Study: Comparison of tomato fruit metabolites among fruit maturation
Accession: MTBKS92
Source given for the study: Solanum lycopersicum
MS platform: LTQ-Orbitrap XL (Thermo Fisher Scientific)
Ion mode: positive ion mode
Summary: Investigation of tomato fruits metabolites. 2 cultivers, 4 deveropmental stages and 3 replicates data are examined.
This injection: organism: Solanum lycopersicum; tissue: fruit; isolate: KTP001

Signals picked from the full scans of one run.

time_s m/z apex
150 166.060 8.7e4
150 166.059 8.5e4
150 120.071 7.5e4
150 166.125 7.3e4
150 166.049 6.4e4
150 120.092 5.2e4
150 577.825 4.9e4
150 198.512 4.5e4
150 120.064 4.0e4
150 577.725 3.9e4
150 577.760 3.8e4
150 550.164 3.7e4
150 166.364 3.5e4
150 534.191 3.4e4
151 577.959 8.6e4
151 577.937 7.0e4
151 199.299 6.8e4
151 577.867 5.6e4
151 190.090 5.0e4
152 148.076 2.4e5
152 121.078 1.6e5
152 327.064 1.4e5
152 578.067 8.5e4
152 508.203 6.7e4
152 577.912 5.8e4
152 578.050 5.7e4
152 190.086 5.3e4
152 685.281 4.6e4
152 165.838 4.5e4
152 457.076 4.3e4
152 199.222 4.2e4
152 152.107 4.2e4
152 446.202 3.7e4
152 147.041 3.6e4
152 797.213 3.4e4
154 199.303 1.6e5
154 190.042 7.6e4
155 578.163 1.3e5
155 578.013 9.0e4
155 107.049 8.7e4
155 190.046 8.7e4
155 190.050 8.5e4
155 190.078 7.1e4
155 578.211 6.9e4
155 209.092 6.7e4
155 190.034 6.5e4
155 285.083 6.0e4
155 457.063 5.7e4
155 190.031 5.4e4
155 190.095 4.9e4
155 369.322 4.7e4
155 190.026 4.6e4
155 165.590 4.3e4
155 199.385 4.2e4
155 166.304 4.1e4
155 118.065 4.0e4
155 153.041 4.0e4
155 199.295 3.8e4
155 190.098 3.8e4
155 385.085 3.7e4
155 432.223 3.6e4
155 794.051 3.6e4
156 578.026 9.4e4
156 190.062 9.3e4
156 190.055 8.7e4
156 578.113 8.5e4
156 190.038 7.4e4
156 166.335 7.3e4
156 190.082 6.7e4
156 198.516 5.8e4
156 190.108 5.7e4
156 138.091 5.6e4
156 266.011 5.0e4
156 121.065 4.2e4
158 199.307 1.3e5
158 346.150 8.7e4
158 577.989 6.9e4
158 578.040 6.2e4
159 578.126 6.9e4
159 578.090 6.1e4
159 382.186 5.8e4
159 120.093 4.9e4
159 457.087 4.4e4
160 578.275 4.5e4
160 578.236 3.4e4
162 328.139 7.0e4
163 578.384 4.5e4
164 192.066 5.7e4
164 578.406 3.9e4
165 578.331 5.3e4
165 128.042 4.8e4
165 578.487 3.5e4
167 310.129 4.1e4
167 234.134 3.7e4
168 209.128 1.4e5
168 142.993 7.8e4
168 253.155 5.0e4
168 104.107 3.8e4
169 199.096 7.8e4
169 262.165 5.4e4
171 141.091 9.4e4
171 327.077 6.5e4
171 184.019 5.2e4
171 110.060 4.9e4
171 229.077 3.8e4
172 210.061 9.2e4
172 111.044 4.8e4
172 325.113 4.0e4
172 577.919 3.6e4
174 342.141 1.9e5
175 370.153 1.2e5
175 153.091 5.0e4
175 578.043 3.8e4
175 578.002 3.6e4
175 577.943 3.4e4
177 113.060 8.6e4
177 175.024 5.4e4
177 578.102 4.5e4
177 578.123 3.5e4
178 327.065 7.8e4
178 193.034 7.1e4
178 578.064 4.0e4
178 131.070 3.7e4
180 128.071 1.8e5
180 182.081 4.1e4
180 286.074 3.6e4
181 203.139 1.0e5
181 298.115 9.5e4
181 310.150 4.4e4
181 237.087 3.6e4
181 235.176 3.4e4
183 327.059 6.6e4
183 272.095 4.1e4
183 577.883 4.0e4
183 139.531 3.5e4
183 350.090 3.4e4
184 199.305 7.1e4
186 235.111 4.2e4
187 251.139 9.5e4
189 221.092 5.9e4
189 117.055 3.5e4
192 138.055 1.2e5
192 227.103 7.5e4
192 185.165 5.4e4
192 251.106 3.6e4
195 100.076 6.8e4
195 578.095 3.6e4
197 146.118 2.3e5
197 100.112 1.2e5
198 327.080 4.3e4
200 327.077 5.8e4
200 578.111 4.2e4
202 134.987 7.8e4
202 109.065 5.1e4
202 577.973 4.9e4
203 578.081 4.0e4
205 578.027 4.6e4
207 121.122 3.0e5
207 327.071 7.4e4
207 577.995 5.1e4
207 577.983 4.7e4
208 199.299 4.2e4
210 103.112 1.9e5
210 199.060 5.3e4
210 152.057 4.1e4
212 177.034 6.1e4
212 232.154 4.9e4
212 143.070 3.6e4
213 220.118 1.4e5
215 142.086 8.2e4
217 272.095 3.7e4
218 577.827 4.1e4
220 235.186 3.9e4
220 111.117 3.6e4
221 153.127 7.3e4
221 578.085 4.4e4
223 151.075 8.3e4
223 578.308 3.5e4
225 578.028 4.0e4
226 578.112 4.8e4
228 578.217 5.2e4
232 227.139 1.7e5
232 327.093 6.4e4
232 436.342 5.0e4
232 578.271 3.6e4
233 306.191 3.7e4
235 106.992 4.5e4
239 113.133 1.3e5
239 197.117 4.1e4
241 155.107 8.3e4
242 181.086 1.1e5
242 183.102 7.4e4
242 578.259 4.4e4
242 280.048 4.1e4
244 125.986 1.3e5
244 607.265 5.0e4
248 578.195 4.4e4
248 578.409 3.4e4
249 327.068 6.9e4
249 129.127 6.7e4
251 146.081 1.0e5
251 199.306 7.4e4
251 578.233 5.1e4
255 137.096 4.5e4
255 614.229 4.1e4
255 182.118 4.0e4
258 141.959 1.9e5
258 141.091 8.7e4
258 187.097 7.8e4
258 336.165 5.5e4
258 542.201 3.5e4
262 327.095 5.5e4
262 578.317 4.7e4
264 327.085 4.8e4
264 578.053 3.6e4
265 195.088 3.1e5
267 577.938 4.2e4
267 235.185 3.4e4
273 394.164 8.6e4
276 127.112 5.9e4
276 578.274 4.0e4
278 384.059 6.6e4
278 578.003 4.2e4
280 318.155 1.5e5
280 199.301 6.8e4
280 199.298 3.4e4
281 239.139 7.1e4
281 327.074 5.1e4
281 237.160 3.4e4
283 248.149 1.3e5
283 578.115 4.0e4
285 230.033 8.1e4
285 327.069 5.9e4
285 262.128 4.8e4
285 172.061 3.7e4
285 243.123 3.7e4
287 577.976 4.0e4
287 578.151 3.4e4
289 327.062 7.3e4
289 578.018 3.9e4
289 578.104 3.8e4
289 578.075 3.4e4
292 135.102 1.3e5
292 327.076 6.6e4
294 121.122 2.9e5
294 631.198 8.8e4
294 125.060 3.5e4
296 578.235 4.7e4
296 469.145 4.3e4
298 204.123 4.7e4
300 123.080 1.4e5
300 342.176 5.3e4
303 158.081 4.5e4
305 236.059 9.8e4
305 181.053 7.9e4
307 360.132 1.3e5
307 204.087 1.2e5
307 343.106 6.2e4
309 327.068 5.8e4
309 578.397 4.4e4
309 186.076 3.6e4
310 167.013 4.6e4
312 332.134 1.1e5
312 199.305 7.9e4
312 327.059 4.6e4
312 578.135 4.1e4
312 578.159 4.0e4
312 578.001 3.6e4
312 578.213 3.4e4
314 119.107 4.2e4
314 279.159 3.9e4
314 578.242 3.8e4
315 176.107 1.1e5
315 327.070 4.8e4
317 412.121 4.9e4
317 312.165 4.1e4
317 325.092 4.0e4
319 215.128 4.1e4
319 111.044 4.0e4
320 133.086 4.2e4
322 143.107 2.2e5
322 125.096 8.3e4
322 578.151 4.5e4
324 578.016 4.4e4
324 163.039 3.8e4
326 327.080 6.3e4
327 115.075 6.6e4
329 578.085 3.7e4
331 312.130 1.4e5
331 327.087 5.3e4
332 283.165 4.4e4
334 182.081 4.5e4
334 370.171 4.0e4
334 246.170 3.8e4
335 327.076 4.3e4
337 327.069 7.2e4
338 578.204 3.7e4
339 298.176 7.3e4
339 445.104 7.1e4
339 578.332 3.9e4
339 578.212 3.9e4
341 188.061 4.9e4
341 205.085 4.4e4
341 305.022 4.3e4
341 578.406 4.1e4
341 578.391 3.8e4
341 289.050 3.7e4
342 114.091 4.1e4
342 146.053 4.0e4
342 190.044 3.9e4
343 578.227 3.9e4
343 578.293 3.5e4
344 205.092 1.5e5
344 188.066 1.4e5
344 195.069 5.4e4
346 159.092 8.7e4
346 577.874 3.9e4
347 199.300 8.3e4
347 327.101 6.9e4
347 144.081 6.3e4
347 190.059 4.5e4
347 578.013 4.5e4
347 578.083 4.4e4
347 577.922 3.7e4
347 190.082 3.6e4
348 561.211 8.0e4
348 374.148 6.9e4
348 577.949 4.8e4
348 199.295 4.0e4
348 577.843 3.7e4
348 118.065 3.7e4
348 190.033 3.5e4
348 132.081 3.5e4
349 205.103 1.0e5
349 188.076 1.0e5
350 205.093 1.3e5
350 205.089 7.4e4
350 190.075 7.1e4
350 188.063 6.0e4
350 205.107 6.0e4
350 188.079 5.9e4
350 190.070 4.6e4
350 578.038 4.3e4
352 578.153 4.8e4
352 190.067 4.5e4
352 578.137 4.1e4
352 190.074 3.9e4
353 188.074 2.8e5
353 235.184 4.1e4
354 327.092 5.3e4
354 577.975 3.7e4
355 146.055 3.6e4
357 578.123 4.7e4
357 578.144 3.7e4
358 231.123 3.5e4
360 146.053 3.5e4
361 578.191 3.8e4
362 190.123 7.7e4
362 327.105 5.3e4
362 204.159 3.8e4
364 384.059 1.1e5
364 228.087 6.2e4
364 327.111 5.4e4
364 172.060 4.5e4
366 230.033 9.3e4
366 199.302 7.8e4
366 578.275 4.5e4
366 185.154 3.6e4
366 304.103 3.5e4
369 180.102 5.5e4
370 129.055 5.2e4
370 578.074 4.5e4
374 234.112 7.7e4
374 578.181 4.2e4
375 578.042 4.1e4
377 327.096 5.7e4
379 267.170 3.0e5
380 240.171 2.8e5
380 199.301 7.3e4
382 363.092 9.1e4
382 577.845 3.8e4
382 577.833 3.5e4
386 156.654 1.4e5
386 148.141 1.0e5
386 329.327 5.7e4
386 577.682 5.6e4
386 293.150 4.6e4
386 577.695 4.3e4
386 577.733 3.7e4
387 165.167 1.1e5
387 577.634 3.9e4
391 327.108 5.2e4
393 472.138 3.4e4
396 163.039 7.0e4
396 327.112 6.8e4
396 151.075 6.1e4
396 325.092 5.7e4
396 577.769 3.5e4
398 199.304 6.8e4
398 355.102 6.3e4
